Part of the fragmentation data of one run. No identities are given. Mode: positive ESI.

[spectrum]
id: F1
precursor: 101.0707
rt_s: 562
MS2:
[101.104 32.0]
[101.071 100.0]

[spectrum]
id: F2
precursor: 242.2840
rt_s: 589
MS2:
[242.285 100.0]
[225.100 9.3]
[223.061 8.4]
[184.112 15.3]
[183.082 17.7]
[175.003 10.2]
[172.982 10.2]
[171.090 11.2]
[156.974 10.2]
[141.106 6.5]
[134.095 11.2]
[133.977 14.0]
[128.072 7.4]
[124.097 10.7]
[107.965 8.8]

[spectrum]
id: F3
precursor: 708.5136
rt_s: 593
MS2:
[708.510 8.7]
[706.820 5.6]
[706.485 9.4]
[706.149 4.0]
[665.464 7.0]
[664.460 48.8]
[663.456 100.0]
[608.395 11.0]
[607.392 28.0]
[551.333 19.2]
[496.272 23.6]
[495.266 73.0]
[440.207 12.5]
[439.204 43.4]
[383.142 22.5]
[328.083 4.7]
[327.078 31.0]
[251.047 12.2]

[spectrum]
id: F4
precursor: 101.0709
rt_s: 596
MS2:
[101.184 2.5]
[101.108 10.1]
[101.071 100.0]
[100.115 3.4]

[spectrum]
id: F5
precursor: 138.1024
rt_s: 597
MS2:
[138.100 100.0]
[122.075 6.0]
[111.091 4.7]
[97.071 7.3]
[97.037 7.0]
[96.086 4.9]
[96.064 4.1]
[81.073 6.2]
[81.037 4.9]

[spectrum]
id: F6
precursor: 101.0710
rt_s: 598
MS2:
[101.107 16.5]
[101.071 100.0]
[100.106 3.1]

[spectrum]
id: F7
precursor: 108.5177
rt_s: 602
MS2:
[106.015 88.9]
[105.016 7.1]
[98.016 9.3]
[97.009 81.6]
[96.011 55.9]
[93.954 5.5]
[88.941 6.5]
[88.006 37.3]
[87.004 100.0]
[86.006 6.0]
[79.002 12.6]

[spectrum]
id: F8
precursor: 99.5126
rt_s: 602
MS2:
[98.008 19.7]
[97.040 1.6]
[97.010 100.0]
[96.009 3.6]
[93.004 2.0]
[92.944 1.3]
[90.010 1.3]
[89.003 4.6]
[88.087 1.6]
[88.005 29.8]
[87.938 1.2]
[87.918 1.3]
[87.002 1.9]
[79.000 1.6]
[74.938 2.5]

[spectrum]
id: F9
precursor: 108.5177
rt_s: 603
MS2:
[106.014 14.1]
[105.015 11.5]
[99.947 2.6]
[98.013 5.0]
[97.995 1.9]
[97.010 12.9]
[96.010 100.0]
[95.012 6.3]
[92.946 1.5]
[91.081 2.0]
[88.002 5.3]
[87.123 1.5]
[87.069 1.6]
[87.004 73.3]
[86.006 10.7]
[85.008 1.6]
[82.997 1.6]
[77.999 2.8]

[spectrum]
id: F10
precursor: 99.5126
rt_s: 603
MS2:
[98.007 5.7]
[97.010 100.0]
[96.008 11.7]
[93.054 1.8]
[92.944 2.1]
[89.000 6.0]
[88.036 1.6]
[88.004 30.1]
[87.007 5.0]
[79.000 4.1]
[77.999 2.2]
[74.975 1.8]
[74.938 2.0]

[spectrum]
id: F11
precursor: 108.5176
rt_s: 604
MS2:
[107.002 1.4]
[106.033 2.6]
[106.017 4.3]
[105.016 10.3]
[104.017 1.8]
[98.014 2.9]
[97.027 3.0]
[97.007 6.6]
[96.010 100.0]
[95.984 1.3]
[95.011 12.4]
[88.007 3.7]
[87.004 90.6]
[86.006 9.3]
[84.005 1.5]
[81.938 1.3]
[77.998 7.9]
[77.003 2.6]

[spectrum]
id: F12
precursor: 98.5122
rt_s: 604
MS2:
[97.010 54.2]
[96.981 5.1]
[96.010 80.4]
[95.989 2.1]
[95.015 4.1]
[93.957 2.3]
[90.950 7.0]
[89.950 2.9]
[88.023 4.2]
[88.005 6.4]
[87.004 100.0]
[86.008 3.1]

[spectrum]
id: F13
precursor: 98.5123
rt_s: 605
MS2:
[97.009 26.6]
[96.108 1.6]
[96.010 100.0]
[95.013 8.9]
[90.947 2.7]
[89.999 1.3]
[88.023 2.4]
[88.004 10.2]
[87.004 95.9]
[86.026 1.4]
[86.008 7.1]
[82.996 2.3]
[77.997 2.6]
[77.003 1.3]

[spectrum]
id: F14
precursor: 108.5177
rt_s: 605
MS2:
[105.015 12.0]
[104.055 1.6]
[104.015 1.1]
[99.015 4.2]
[98.014 2.5]
[97.029 1.0]
[97.008 2.8]
[96.009 62.7]
[95.012 8.7]
[93.957 1.9]
[91.047 1.5]
[90.904 1.1]
[88.024 2.9]
[88.002 1.8]
[87.004 100.0]
[86.006 10.6]
[78.003 2.9]

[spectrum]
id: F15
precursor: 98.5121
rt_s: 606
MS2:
[97.010 9.3]
[96.010 100.0]
[95.011 8.1]
[94.011 1.1]
[90.948 4.7]
[88.009 2.3]
[87.005 77.6]
[78.001 1.6]

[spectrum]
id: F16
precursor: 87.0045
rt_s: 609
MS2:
[87.005 100.0]
[74.936 14.9]

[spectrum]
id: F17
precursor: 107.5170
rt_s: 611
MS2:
[104.017 20.7]
[98.013 15.1]
[97.029 12.6]
[96.009 68.4]
[95.012 100.0]
[90.951 14.7]
[88.022 9.5]
[87.004 50.2]
[86.006 73.3]
[77.999 8.8]
[77.004 13.0]

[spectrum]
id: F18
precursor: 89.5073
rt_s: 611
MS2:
[87.004 100.0]
[86.957 1.1]
[86.007 6.3]
[77.999 4.5]

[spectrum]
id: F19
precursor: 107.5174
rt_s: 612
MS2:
[105.015 16.5]
[104.018 17.0]
[97.993 5.8]
[97.029 3.3]
[96.949 5.3]
[96.009 39.6]
[95.011 100.0]
[90.948 6.5]
[90.903 4.0]
[89.962 6.0]
[88.932 10.0]
[88.008 6.8]
[87.004 70.4]
[86.007 76.5]
[78.028 4.5]
[76.998 6.0]

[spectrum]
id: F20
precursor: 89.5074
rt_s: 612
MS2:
[88.006 1.5]
[87.004 100.0]
[86.007 3.5]
[77.999 4.9]

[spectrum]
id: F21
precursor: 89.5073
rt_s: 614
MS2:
[87.004 100.0]
[86.005 2.5]
[77.999 3.9]

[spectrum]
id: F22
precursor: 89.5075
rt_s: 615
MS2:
[88.004 1.1]
[87.004 100.0]
[86.006 3.7]
[77.999 4.8]

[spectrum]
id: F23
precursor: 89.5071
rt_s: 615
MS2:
[88.007 1.4]
[87.004 100.0]
[86.007 3.0]
[82.998 1.0]
[77.998 4.4]

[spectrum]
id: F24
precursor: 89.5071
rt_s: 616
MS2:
[88.004 1.1]
[87.004 100.0]
[86.008 2.0]
[77.999 5.8]

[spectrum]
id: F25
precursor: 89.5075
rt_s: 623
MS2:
[87.004 100.0]
[86.890 1.1]
[86.007 1.5]
[82.993 1.1]
[77.999 4.2]

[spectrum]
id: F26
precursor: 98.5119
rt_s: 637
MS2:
[97.008 5.6]
[96.121 3.3]
[96.009 100.0]
[95.988 3.7]
[95.013 10.2]
[92.950 2.1]
[90.032 1.3]
[89.942 2.3]
[87.111 1.3]
[87.004 94.6]
[86.869 2.0]
[86.007 7.8]
[77.996 10.8]

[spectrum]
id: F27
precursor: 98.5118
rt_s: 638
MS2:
[96.083 2.4]
[96.009 100.0]
[95.976 1.9]
[95.008 7.5]
[90.945 1.9]
[88.023 1.7]
[88.000 2.3]
[87.043 2.4]
[87.004 64.5]
[86.004 2.0]
[77.998 7.6]

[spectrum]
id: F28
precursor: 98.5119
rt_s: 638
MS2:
[97.009 5.4]
[96.009 100.0]
[95.012 2.9]
[90.946 8.3]
[87.002 53.8]
[86.869 2.8]
[86.006 12.3]
[77.999 3.4]
[75.949 2.1]

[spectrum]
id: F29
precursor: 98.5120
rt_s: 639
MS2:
[96.119 3.3]
[96.009 87.0]
[95.008 3.1]
[89.957 2.0]
[88.022 8.5]
[87.004 100.0]
[77.998 3.6]

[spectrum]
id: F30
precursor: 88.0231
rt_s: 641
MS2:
[86.007 100.0]
[77.996 58.0]

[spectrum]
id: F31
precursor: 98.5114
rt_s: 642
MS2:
[96.008 100.0]
[95.011 9.5]
[90.948 6.1]
[87.069 14.1]
[87.003 86.5]
[86.008 12.8]
[79.000 9.2]
[77.998 16.8]

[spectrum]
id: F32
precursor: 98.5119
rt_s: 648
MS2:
[96.009 97.1]
[90.946 5.8]
[87.005 100.0]
[86.983 6.2]

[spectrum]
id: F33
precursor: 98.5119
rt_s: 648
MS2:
[96.101 6.8]
[96.008 62.1]
[95.969 13.3]
[90.950 9.2]
[87.005 100.0]
[86.009 10.6]

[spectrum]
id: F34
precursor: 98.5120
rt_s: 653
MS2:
[96.009 87.1]
[90.946 4.0]
[87.005 100.0]
[77.999 15.4]

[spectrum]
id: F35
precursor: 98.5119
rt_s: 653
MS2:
[97.011 13.4]
[96.118 3.1]
[96.008 100.0]
[95.011 9.7]
[87.004 73.2]
[86.010 8.5]
[82.997 5.2]
[79.019 5.2]
[77.997 4.8]

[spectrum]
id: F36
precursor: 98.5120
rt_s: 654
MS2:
[96.008 74.9]
[88.941 8.8]
[88.025 7.5]
[87.005 100.0]
[77.998 6.8]

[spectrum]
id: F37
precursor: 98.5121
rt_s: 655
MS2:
[97.009 9.4]
[96.008 54.3]
[95.887 5.9]
[94.034 9.4]
[90.941 6.6]
[87.003 100.0]

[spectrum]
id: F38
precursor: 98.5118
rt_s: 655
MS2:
[96.009 44.9]
[90.947 10.9]
[88.953 6.5]
[88.892 6.2]
[87.003 100.0]
[86.001 10.5]
[77.986 5.1]

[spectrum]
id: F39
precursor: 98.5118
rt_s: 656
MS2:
[96.010 83.9]
[95.013 20.3]
[90.949 4.6]
[88.025 6.4]
[87.005 100.0]
[78.004 7.0]

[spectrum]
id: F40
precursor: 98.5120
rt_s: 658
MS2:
[96.010 46.0]
[95.010 8.1]
[87.071 7.5]
[87.005 100.0]

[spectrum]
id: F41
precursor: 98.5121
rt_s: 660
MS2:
[96.008 100.0]
[90.947 3.9]
[88.003 10.1]
[87.066 12.8]
[87.005 62.2]
[84.002 7.1]
[77.999 7.6]
[75.019 12.0]

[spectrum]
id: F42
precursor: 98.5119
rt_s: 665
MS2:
[96.010 50.1]
[88.006 7.6]
[87.005 100.0]
[78.000 6.8]

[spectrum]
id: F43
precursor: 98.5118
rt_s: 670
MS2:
[96.009 100.0]
[90.944 13.6]
[89.932 9.1]
[87.004 62.7]

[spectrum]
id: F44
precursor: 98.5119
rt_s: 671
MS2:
[98.513 25.9]
[96.511 4.5]
[96.010 100.0]
[95.507 18.2]
[87.004 91.5]
[77.998 10.5]

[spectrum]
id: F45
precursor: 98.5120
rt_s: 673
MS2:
[97.010 6.1]
[96.010 100.0]
[88.952 5.4]
[87.005 70.1]
[85.986 5.0]
[77.002 7.4]

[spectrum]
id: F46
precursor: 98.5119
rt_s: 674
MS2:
[96.010 100.0]
[90.949 5.7]
[87.004 61.4]
[77.998 9.1]

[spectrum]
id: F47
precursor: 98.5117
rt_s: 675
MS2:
[96.009 100.0]
[87.049 6.2]
[87.004 94.3]

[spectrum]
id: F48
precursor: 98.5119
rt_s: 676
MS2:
[97.009 9.1]
[96.009 100.0]
[95.012 13.6]
[87.004 60.5]

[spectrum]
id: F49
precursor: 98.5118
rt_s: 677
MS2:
[96.009 100.0]
[95.012 9.9]
[92.048 7.2]
[90.946 6.3]
[87.004 79.6]
[86.005 6.6]
[77.999 10.8]

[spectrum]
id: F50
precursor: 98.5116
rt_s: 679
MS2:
[96.009 100.0]
[90.960 10.1]
[87.995 7.2]
[87.004 67.8]
[86.968 4.1]

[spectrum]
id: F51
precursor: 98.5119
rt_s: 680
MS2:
[97.001 5.5]
[96.009 59.9]
[95.012 10.7]
[90.951 8.4]
[87.004 100.0]
[78.999 8.4]
[77.997 5.3]

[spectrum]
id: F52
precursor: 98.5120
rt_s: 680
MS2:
[96.010 100.0]
[90.948 10.4]
[87.004 72.8]

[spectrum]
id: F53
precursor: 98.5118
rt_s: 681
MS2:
[96.009 79.7]
[95.007 6.0]
[92.951 3.3]
[90.947 3.4]
[87.003 100.0]
[86.006 4.4]
[80.055 5.4]
[77.999 10.2]

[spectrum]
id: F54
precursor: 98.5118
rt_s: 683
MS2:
[97.008 6.2]
[96.009 91.3]
[87.003 100.0]
[77.999 16.5]

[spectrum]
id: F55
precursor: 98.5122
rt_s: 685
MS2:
[96.859 4.1]
[96.008 100.0]
[90.948 6.8]
[88.023 10.5]
[88.008 9.0]
[87.004 84.6]

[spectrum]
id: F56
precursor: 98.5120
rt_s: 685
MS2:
[97.005 6.6]
[96.010 100.0]
[95.987 4.3]
[95.011 6.3]
[87.005 37.8]
[86.008 4.3]

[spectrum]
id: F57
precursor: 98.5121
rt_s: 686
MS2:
[97.012 5.3]
[96.009 100.0]
[90.948 3.8]
[87.004 81.0]
[77.994 5.1]

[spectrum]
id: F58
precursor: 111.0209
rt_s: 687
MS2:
[109.022 3.0]
[108.959 2.7]
[107.012 9.0]
[106.016 35.1]
[105.014 8.9]
[100.018 4.9]
[99.947 6.0]
[99.011 6.9]
[98.005 8.4]
[97.085 2.7]
[97.011 57.0]
[96.009 79.1]
[90.007 3.3]
[89.004 4.9]
[88.003 8.0]
[87.004 100.0]
[79.021 3.3]
[77.999 10.6]

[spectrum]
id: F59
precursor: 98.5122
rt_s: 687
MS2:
[96.010 92.3]
[95.013 11.9]
[90.952 7.4]
[87.005 100.0]
[77.999 24.6]

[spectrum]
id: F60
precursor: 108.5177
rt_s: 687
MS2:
[105.014 18.0]
[104.019 5.7]
[99.950 9.8]
[99.014 4.1]
[98.013 4.0]
[97.885 3.4]
[96.009 100.0]
[95.012 12.0]
[87.004 59.5]
[86.004 3.8]
[82.995 4.6]
[78.001 12.0]
[77.003 5.7]

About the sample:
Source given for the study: Escherichia coli
MS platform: maXis 4G
Preparation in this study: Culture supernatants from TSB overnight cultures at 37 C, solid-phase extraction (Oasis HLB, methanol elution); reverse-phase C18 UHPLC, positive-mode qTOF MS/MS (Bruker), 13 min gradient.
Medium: tryptic soy broth
Material: culture supernatant
Extract: solid-phase extraction, methanol eluate
Project: AMG Bloom Attack
